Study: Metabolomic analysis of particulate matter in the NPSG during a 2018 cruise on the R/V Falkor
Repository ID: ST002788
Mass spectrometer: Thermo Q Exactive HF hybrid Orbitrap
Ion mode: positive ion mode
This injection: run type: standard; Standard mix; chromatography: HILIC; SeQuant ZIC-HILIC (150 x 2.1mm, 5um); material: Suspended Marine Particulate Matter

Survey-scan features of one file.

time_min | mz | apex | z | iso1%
8.63 | 95.044 | 8.5e5 | - | -
8.63 | 97.065 | 4.5e5 | - | -
8.65 | 131.070 | 1.3e6 | - | -
8.69 | 123.081 | 7.9e5 | - | -
8.69 | 451.115 | 4.7e5 | - | -
8.69 | 101.071 | 3.0e5 | - | -
8.71 | 143.081 | 4.1e8 | 1 | 7
8.71 | 97.077 | 6.2e6 | - | -
8.71 | 144.079 | 2.9e6 | - | -
8.71 | 104.071 | 9.7e5 | - | -
8.71 | 367.094 | 4.6e5 | - | -
8.71 | 68.050 | 4.0e5 | - | -
8.71 | 247.104 | 2.4e5 | - | -
8.71 | 496.010 | 1.9e5 | - | -
8.72 | 133.099 | 3.3e5 | - | -
8.72 | 98.084 | 2.0e5 | - | -
8.74 | 92.037 | 8.7e5 | - | -
8.74 | 73.532 | 2.5e5 | - | -
8.74 | 101.026 | 2.3e5 | - | -
8.75 | 132.102 | 8.8e7 | 1 | 6
8.75 | 142.640 | 3.9e5 | - | -
8.75 | 143.525 | 3.7e5 | - | -
8.75 | 98.080 | 3.0e5 | - | -
8.77 | 165.071 | 8.0e5 | - | -
8.77 | 129.102 | 2.8e5 | - | -
8.81 | 132.074 | 2.1e5 | - | -
8.84 | 193.089 | 1.0e7 | 1 | 8
8.84 | 122.007 | 4.8e5 | - | -
8.86 | 131.070 | 3.0e6 | - | -
8.86 | 123.081 | 9.3e5 | - | -
8.89 | 95.044 | 8.9e5 | - | -
8.92 | 425.177 | 8.5e5 | 1 | 19
9.01 | 162.113 | 8.0e6 | 1 | 7
9.03 | 135.047 | 8.5e7 | 1 | 5
9.03 | 136.047 | 6.0e5 | - | -
9.03 | 63.027 | 3.3e5 | - | -
9.04 | 232.118 | 1.6e6 | 1 | 11
9.04 | 255.107 | 3.1e5 | - | -
9.07 | 277.077 | 2.2e5 | - | -
9.09 | 272.134 | 1.0e6 | 1 | 9
9.13 | 144.102 | 9.1e5 | 1 | 8
9.13 | 194.118 | 1.9e5 | - | -
9.25 | 101.026 | 2.5e5 | - | -
9.30 | 262.128 | 8.3e7 | 1 | 12
9.37 | 95.044 | 8.4e5 | - | -
9.46 | 87.045 | 6.1e5 | - | -
9.48 | 206.102 | 4.6e5 | - | -
9.48 | 85.029 | 2.9e5 | - | -
9.52 | 404.571 | 2.8e5 | 2 | 42
9.54 | 340.036 | 2.8e5 | - | -
9.54 | 101.026 | 2.8e5 | - | -
9.55 | 90.056 | 6.0e6 | 1 | 3
9.55 | 786.165 | 6.7e5 | 1 | 34
9.58 | 194.078 | 2.7e5 | - | -
9.76 | 457.112 | 8.0e5 | - | -
9.79 | 143.082 | 9.7e6 | - | -
9.79 | 135.048 | 3.0e6 | - | -
9.79 | 87.092 | 2.5e6 | - | -
9.79 | 132.102 | 2.4e6 | - | -
9.79 | 146.081 | 1.7e6 | - | -
9.79 | 101.071 | 1.4e6 | - | -
9.79 | 104.071 | 1.0e6 | - | -
9.79 | 160.097 | 8.4e5 | - | -
9.79 | 126.103 | 6.4e5 | - | -
9.79 | 111.092 | 6.4e5 | - | -
9.79 | 97.065 | 5.4e5 | - | -
9.79 | 139.050 | 4.9e5 | - | -
9.79 | 126.066 | 4.7e5 | - | -
9.79 | 127.073 | 4.5e5 | - | -
9.79 | 97.077 | 4.2e5 | - | -
9.79 | 73.077 | 4.2e5 | - | -
9.79 | 129.102 | 4.0e5 | - | -
9.79 | 98.072 | 4.0e5 | - | -
9.79 | 103.087 | 3.9e5 | - | -
9.79 | 89.071 | 3.8e5 | - | -
9.79 | 75.056 | 3.5e5 | - | -
9.79 | 309.041 | 3.5e5 | - | -
9.79 | 102.055 | 3.4e5 | - | -
9.79 | 150.078 | 3.1e5 | - | -
9.79 | 84.045 | 3.0e5 | - | -
9.79 | 112.051 | 2.6e5 | - | -
9.79 | 112.087 | 2.4e5 | - | -
9.79 | 127.087 | 2.4e5 | - | -
9.79 | 140.082 | 2.4e5 | - | -
9.79 | 113.071 | 2.3e5 | - | -
9.79 | 114.103 | 2.2e5 | - | -
9.79 | 128.082 | 2.1e5 | - | -
9.79 | 128.071 | 2.0e5 | - | -
9.79 | 122.072 | 1.9e5 | - | -
9.79 | 131.070 | 1.8e5 | - | -
9.84 | 241.130 | 5.0e6 | 1 | 11
9.84 | 304.125 | 2.4e5 | 1 | 21
9.85 | 346.055 | 2.0e6 | 1 | 11
9.90 | 121.069 | 3.0e5 | - | -
9.91 | 222.097 | 2.5e6 | 1 | 9
9.93 | 205.071 | 1.7e6 | 1 | 10
9.93 | 101.024 | 1.0e6 | 1 | 5
9.93 | 268.067 | 9.6e5 | - | -
9.93 | 227.053 | 2.0e5 | - | -
9.97 | 87.045 | 2.2e6 | - | -
9.97 | 119.034 | 1.5e6 | - | -
9.97 | 84.012 | 6.3e5 | - | -
9.97 | 82.538 | 5.3e5 | - | -
10.12 | 117.055 | 8.3e5 | 1 | 6
10.17 | 179.074 | 8.2e6 | 1 | 8
10.20 | 166.071 | 3.3e5 | - | -
10.26 | 95.044 | 9.5e5 | - | -
10.27 | 220.064 | 3.8e6 | 1 | 9
10.32 | 159.076 | 1.1e7 | 1 | 7
10.32 | 82.538 | 5.2e5 | - | -
10.33 | 230.044 | 4.2e5 | 1 | 17
10.35 | 126.022 | 1.7e6 | 1 | 2
10.36 | 61.040 | 5.5e5 | - | -
10.45 | 104.071 | 5.6e5 | - | -
10.47 | 74.097 | 1.0e6 | 1 | 5
10.50 | 118.035 | 2.6e5 | 1 | 16
10.53 | 110.027 | 2.5e5 | - | -
10.56 | 143.082 | 2.2e6 | - | -
10.56 | 262.129 | 1.1e6 | - | -
10.56 | 87.092 | 8.4e5 | - | -
10.56 | 132.102 | 8.3e5 | - | -
10.56 | 111.092 | 8.2e5 | - | -
10.56 | 179.074 | 7.7e5 | - | -
10.56 | 126.103 | 6.5e5 | - | -
10.56 | 160.097 | 4.7e5 | - | -
10.56 | 97.076 | 4.7e5 | - | -
10.56 | 126.066 | 4.7e5 | - | -
10.56 | 146.081 | 3.5e5 | - | -
10.56 | 127.073 | 3.1e5 | - | -
10.56 | 101.071 | 2.9e5 | - | -
10.56 | 411.989 | 2.8e5 | - | -
10.56 | 112.051 | 2.6e5 | - | -
10.56 | 112.087 | 2.5e5 | - | -
10.56 | 109.076 | 2.4e5 | - | -
10.56 | 136.062 | 2.3e5 | - | -
10.56 | 114.103 | 2.1e5 | - | -
10.56 | 122.072 | 2.0e5 | - | -
10.56 | 140.082 | 2.0e5 | - | -
10.57 | 104.071 | 5.6e5 | - | -
10.59 | 102.022 | 4.1e5 | - | -
10.59 | 666.133 | 2.2e5 | 1 | 31
10.62 | 92.037 | 6.3e5 | - | -
10.71 | 102.022 | 3.5e5 | - | -
10.75 | 92.037 | 6.5e5 | - | -
10.80 | 104.071 | 4.6e5 | - | -
10.83 | 102.022 | 4.4e5 | - | -
10.87 | 92.037 | 5.5e5 | - | -
10.87 | 61.040 | 4.8e5 | - | -
10.87 | 242.020 | 1.9e5 | - | -
10.89 | 166.046 | 1.8e6 | - | -
10.92 | 90.055 | 2.6e6 | 1 | 4
10.92 | 74.097 | 7.4e5 | - | -
11.01 | 82.538 | 5.9e5 | - | -
11.01 | 102.022 | 4.1e5 | - | -
11.08 | 94.547 | 4.6e5 | - | -
11.14 | 102.022 | 4.9e5 | - | -
11.14 | 165.051 | 2.6e5 | - | -
11.14 | 437.997 | 2.0e5 | - | -
11.16 | 239.021 | 1.6e6 | - | -
11.16 | 270.011 | 2.5e5 | - | -
11.16 | 230.102 | 1.9e5 | - | -
11.17 | 167.068 | 2.7e5 | - | -
11.17 | 185.026 | 1.9e5 | - | -
11.20 | 148.060 | 1.5e6 | 1 | 5
11.20 | 231.983 | 3.1e5 | - | -
11.20 | 199.006 | 2.0e5 | - | -
11.20 | 88.040 | 1.9e5 | - | -
11.22 | 240.022 | 5.8e5 | - | -
11.23 | 227.114 | 2.7e6 | 1 | 10
11.25 | 82.538 | 5.8e5 | - | -
11.28 | 92.037 | 6.3e5 | - | -
11.32 | 181.031 | 9.1e6 | - | -
11.32 | 183.029 | 2.5e6 | - | -
11.32 | 182.031 | 2.1e6 | - | -
11.32 | 123.081 | 9.2e5 | - | -
11.32 | 241.019 | 6.4e5 | - | -
11.32 | 276.196 | 4.2e5 | - | -
11.32 | 141.005 | 3.8e5 | - | -
11.32 | 118.065 | 3.7e5 | - | -
11.32 | 111.092 | 3.3e5 | - | -
11.32 | 143.082 | 2.8e5 | - | -
11.32 | 126.103 | 2.0e5 | - | -
11.32 | 91.055 | 1.8e5 | - | -
11.34 | 140.038 | 1.1e6 | - | -
11.34 | 664.117 | 7.5e5 | 1 | 23
11.34 | 124.038 | 3.9e5 | - | -
11.35 | 313.000 | 1.5e6 | - | -
11.35 | 332.562 | 2.3e5 | 2 | 28
11.38 | 184.029 | 3.0e5 | - | -
11.40 | 104.107 | 1.0e7 | - | -
11.41 | 164.067 | 2.6e7 | 1 | 10
11.41 | 197.009 | 1.1e6 | - | -
11.41 | 123.055 | 6.0e5 | - | -
11.41 | 314.002 | 4.3e5 | - | -
11.41 | 314.997 | 4.0e5 | - | -
11.43 | 225.021 | 1.8e6 | - | -
11.43 | 348.070 | 9.2e5 | - | -
11.43 | 125.045 | 4.9e5 | - | -
11.45 | 269.011 | 8.4e5 | - | -
11.45 | 105.111 | 5.3e5 | - | -
11.45 | 154.017 | 2.7e5 | - | -
11.48 | 217.013 | 2.1e5 | - | -
11.49 | 61.040 | 5.0e5 | - | -
11.55 | 61.040 | 5.1e5 | - | -
11.56 | 118.035 | 2.8e5 | - | -
11.58 | 140.004 | 1.4e6 | - | -
11.58 | 82.538 | 6.4e5 | - | -
11.58 | 102.022 | 4.4e5 | - | -
11.58 | 271.008 | 2.5e5 | - | -
11.59 | 123.040 | 6.8e7 | 1 | 4
11.59 | 124.041 | 8.6e6 | - | -
11.59 | 62.061 | 7.8e6 | 1 | 3
11.59 | 94.046 | 6.5e6 | - | -
11.59 | 87.092 | 5.9e6 | - | -
11.59 | 82.014 | 5.2e6 | 1 | 2
11.59 | 101.071 | 2.7e6 | - | -
11.59 | 83.061 | 2.2e6 | - | -
11.59 | 118.087 | 1.7e6 | 1 | 4
11.59 | 111.092 | 1.6e6 | - | -
11.59 | 74.097 | 1.4e6 | 1 | 5
11.59 | 126.103 | 1.1e6 | - | -
11.59 | 130.098 | 1.0e6 | - | -
11.59 | 268.014 | 9.9e5 | - | -
11.59 | 143.082 | 9.4e5 | - | -
11.59 | 122.007 | 9.1e5 | - | -
11.59 | 85.077 | 8.9e5 | - | -
11.59 | 104.071 | 8.5e5 | - | -
11.59 | 73.077 | 8.3e5 | - | -
11.59 | 97.077 | 8.3e5 | - | -
11.59 | 94.546 | 7.9e5 | - | -
11.59 | 103.087 | 7.6e5 | - | -
11.59 | 97.065 | 7.4e5 | - | -
11.59 | 83.015 | 7.0e5 | - | -
11.59 | 98.072 | 6.4e5 | - | -
11.59 | 367.094 | 5.9e5 | - | -
11.59 | 309.041 | 5.9e5 | - | -
11.59 | 75.056 | 5.8e5 | - | -
11.59 | 89.072 | 5.7e5 | - | -
11.59 | 129.102 | 5.3e5 | - | -
11.59 | 227.018 | 5.2e5 | - | -
11.59 | 227.114 | 4.8e5 | - | -
11.59 | 114.103 | 4.7e5 | - | -
11.59 | 112.087 | 4.7e5 | - | -
11.59 | 226.021 | 4.5e5 | - | -
11.59 | 115.087 | 4.5e5 | - | -
11.59 | 99.056 | 4.4e5 | - | -
11.59 | 90.056 | 4.3e5 | - | -
11.59 | 146.081 | 4.3e5 | - | -
11.59 | 127.087 | 4.3e5 | - | -
11.59 | 125.071 | 4.2e5 | 1 | 16
11.59 | 126.066 | 4.1e5 | - | -
11.59 | 128.082 | 3.8e5 | - | -
11.59 | 142.002 | 3.7e5 | - | -
11.59 | 113.071 | 3.7e5 | - | -
11.59 | 411.989 | 3.6e5 | - | -
11.59 | 140.082 | 3.3e5 | - | -
11.59 | 113.108 | 3.3e5 | - | -
11.59 | 130.086 | 2.9e5 | - | -
11.59 | 60.064 | 2.8e5 | - | -
11.59 | 69.045 | 2.6e5 | - | -
11.59 | 109.076 | 2.6e5 | - | -
11.59 | 122.072 | 2.6e5 | - | -
11.59 | 106.087 | 2.5e5 | - | -
11.59 | 227.128 | 2.5e5 | - | -
11.59 | 84.056 | 2.4e5 | - | -
11.59 | 396.970 | 2.3e5 | - | -
11.59 | 84.045 | 2.3e5 | - | -
11.59 | 125.108 | 2.3e5 | - | -
11.59 | 116.119 | 2.2e5 | - | -
11.59 | 102.055 | 2.1e5 | - | -
11.59 | 352.980 | 2.0e5 | - | -
11.59 | 397.972 | 1.9e5 | - | -
11.59 | 103.051 | 1.8e5 | - | -
11.69 | 360.150 | 7.9e5 | - | -
11.75 | 114.092 | 3.9e5 | - | -
11.75 | 198.040 | 2.6e5 | - | -
11.76 | 104.071 | 3.7e5 | - | -
11.76 | 406.119 | 2.3e5 | 1 | 28
11.79 | 102.022 | 4.8e5 | - | -
11.84 | 82.538 | 6.1e5 | - | -
11.84 | 61.040 | 5.7e5 | - | -
11.94 | 123.081 | 6.4e5 | - | -
12.14 | 560.079 | 5.6e5 | 1 | 18
12.20 | 123.081 | 5.8e5 | - | -
12.20 | 222.022 | 2.4e5 | - | -
12.20 | 239.034 | 2.2e5 | - | -
12.22 | 223.056 | 4.5e6 | 1 | 10
12.22 | 263.036 | 1.3e6 | 1 | 27
12.22 | 177.051 | 8.7e5 | 1 | 11
12.22 | 205.046 | 7.6e5 | 1 | 10
12.22 | 307.026 | 4.7e5 | 1 | 29
12.22 | 246.072 | 2.6e5 | - | -
12.22 | 279.014 | 2.2e5 | 1 | 17
12.22 | 322.027 | 2.0e5 | - | -
12.22 | 321.027 | 2.0e5 | - | -
12.22 | 179.067 | 1.9e5 | - | -
12.23 | 200.040 | 7.8e5 | - | -
12.23 | 97.065 | 3.6e5 | - | -
12.23 | 198.007 | 2.9e5 | - | -
12.23 | 300.057 | 2.0e5 | 1 | 20
12.29 | 170.012 | 4.6e5 | - | -
12.35 | 98.985 | 2.1e5 | - | -
12.35 | 630.058 | 1.9e5 | 1 | 42
12.37 | 166.046 | 1.9e6 | - | -
12.37 | 608.089 | 4.9e5 | 1 | 20
12.37 | 168.044 | 3.1e5 | - | -
12.46 | 118.035 | 2.8e5 | - | -
12.54 | 201.039 | 4.0e5 | - | -
12.57 | 102.022 | 4.9e5 | - | -
12.57 | 157.170 | 2.3e5 | - | -
12.63 | 123.081 | 6.2e5 | - | -
12.67 | 92.037 | 5.6e5 | 1 | 6
12.70 | 123.081 | 6.4e5 | - | -
12.70 | 102.022 | 5.2e5 | - | -
12.76 | 223.075 | 7.0e5 | 1 | 9
12.76 | 73.532 | 3.3e5 | - | -
12.81 | 118.035 | 3.0e5 | - | -
12.82 | 82.538 | 6.2e5 | - | -
12.93 | 324.129 | 6.0e5 | - | -
12.93 | 85.029 | 3.1e5 | - | -
12.93 | 367.094 | 2.2e5 | - | -
12.93 | 307.102 | 2.0e5 | - | -
12.94 | 103.039 | 2.0e5 | - | -
12.97 | 205.071 | 3.6e5 | - | -
12.99 | 141.051 | 1.0e7 | 1 | 14
12.99 | 199.041 | 1.4e6 | - | -
12.99 | 118.065 | 3.8e5 | - | -
13.00 | 82.538 | 6.5e5 | - | -
13.00 | 102.022 | 5.7e5 | - | -
13.00 | 92.037 | 5.0e5 | 1 | 9
13.00 | 118.035 | 3.0e5 | - | -
13.21 | 82.538 | 6.2e5 | - | -
13.30 | 92.037 | 5.5e5 | 1 | 7
13.30 | 405.009 | 3.0e5 | 1 | 11
13.30 | 589.031 | 2.1e5 | 1 | 29
13.32 | 584.089 | 4.4e5 | 1 | 20
13.35 | 92.037 | 4.9e5 | 1 | 7
13.44 | 74.097 | 6.4e5 | - | -
13.53 | 292.984 | 4.2e5 | 1 | 17
13.56 | 166.046 | 1.9e6 | - | -
13.56 | 123.081 | 6.0e5 | - | -
13.70 | 364.065 | 3.3e5 | - | -
13.80 | 92.037 | 4.4e5 | 1 | 8
13.82 | 102.022 | 5.4e5 | - | -
13.82 | 118.035 | 3.1e5 | - | -
13.83 | 82.538 | 6.1e5 | - | -
13.85 | 76.076 | 3.4e5 | - | -
13.86 | 224.037 | 1.9e5 | - | -
13.98 | 88.076 | 2.1e5 | - | -
14.07 | 245.008 | 1.9e5 | - | -
14.15 | 74.097 | 7.1e5 | 1 | 6
14.16 | 691.103 | 6.9e5 | 1 | 22
14.18 | 244.024 | 2.8e5 | 1 | 17
14.19 | 118.035 | 2.9e5 | - | -
14.19 | 202.997 | 2.8e5 | 1 | 14
14.19 | 167.047 | 2.5e5 | - | -
14.21 | 92.037 | 4.7e5 | - | -
14.27 | 114.092 | 3.8e5 | 1 | 9
14.37 | 92.037 | 4.5e5 | - | -
14.46 | 92.037 | 4.7e5 | - | -
14.69 | 82.538 | 6.7e5 | - | -
14.71 | 118.035 | 3.5e5 | - | -
14.72 | 114.092 | 3.8e5 | - | -
14.92 | 114.092 | 3.9e5 | - | -
14.93 | 189.160 | 1.9e7 | 1 | 10
14.93 | 130.086 | 5.4e5 | 1 | 8
14.93 | 84.081 | 2.3e5 | - | -
15.01 | 122.007 | 4.9e5 | - | -
15.11 | 135.102 | 3.8e5 | - | -
15.16 | 114.092 | 3.9e5 | - | -
15.16 | 180.044 | 3.5e5 | - | -
15.20 | 142.054 | 3.3e5 | - | -
15.22 | 118.035 | 3.6e5 | - | -
15.23 | 123.081 | 5.2e5 | - | -
15.25 | 92.037 | 4.6e5 | - | -
15.31 | 122.007 | 4.5e5 | - | -
15.43 | 92.037 | 3.9e5 | - | -
15.53 | 114.092 | 4.1e5 | - | -
15.56 | 122.007 | 4.8e5 | - | -
15.66 | 92.037 | 4.2e5 | - | -
15.67 | 123.080 | 5.8e5 | - | -
15.69 | 118.065 | 3.7e5 | - | -
15.69 | 97.065 | 3.2e5 | - | -
15.76 | 114.092 | 3.9e5 | - | -
15.90 | 114.092 | 4.0e5 | 1 | 8
16.30 | 123.081 | 5.6e5 | - | -
16.30 | 118.065 | 3.3e5 | - | -
16.30 | 97.065 | 3.1e5 | - | -
16.47 | 118.035 | 4.8e5 | - | -
16.50 | 114.092 | 3.7e5 | - | -
16.64 | 92.037 | 3.7e5 | - | -
16.68 | 122.007 | 5.8e5 | - | -
16.68 | 87.092 | 3.4e5 | - | -
16.68 | 101.071 | 2.1e5 | - | -
16.76 | 114.092 | 4.0e5 | - | -
16.82 | 116.002 | 2.3e5 | - | -
16.88 | 123.081 | 5.2e5 | - | -
16.94 | 114.092 | 4.1e5 | - | -
17.39 | 123.081 | 4.5e5 | - | -
17.44 | 114.092 | 4.0e5 | - | -
